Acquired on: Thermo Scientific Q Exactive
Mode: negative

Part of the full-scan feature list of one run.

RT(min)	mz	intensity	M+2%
1.06	118.918	1.4e6	-
1.08	134.895	1.0e6	-
1.09	136.892	3.0e5	-
1.10	91.022	4.9e5	-
1.10	160.935	4.2e5	-
1.11	116.929	1.3e6	-
1.11	524.111	4.1e5	-
1.11	598.130	3.8e5	-
1.11	135.045	3.1e5	-
1.12	165.041	1.9e7	7
1.12	473.282	8.6e6	4
1.12	388.155	7.7e6	5
1.12	343.170	3.0e6	-
1.12	149.009	2.6e6	-
1.12	166.040	2.0e6	-
1.12	91.022	1.7e6	-
1.12	489.277	1.2e6	-
1.12	225.062	8.5e5	-
1.12	205.160	3.4e5	-
1.12	450.092	3.1e5	-
1.13	417.322	7.4e7	3
1.13	393.277	2.6e6	36
1.13	387.097	1.2e6	17
1.13	403.306	1.1e6	-
1.13	451.151	8.4e5	-
1.13	93.001	8.3e5	-
1.13	433.066	4.1e5	-
1.13	521.082	3.6e5	-
1.13	417.593	3.5e5	-
1.14	389.291	2.3e8	3
1.14	313.078	1.8e7	12
1.14	365.246	6.6e6	30
1.14	314.078	3.2e6	11
1.14	392.265	3.2e6	-
1.14	420.296	2.3e6	-
1.14	389.046	1.1e6	-
1.14	447.064	1.0e6	23
1.14	404.150	4.9e5	-
1.14	376.271	4.5e5	-
1.14	429.195	4.1e5	-
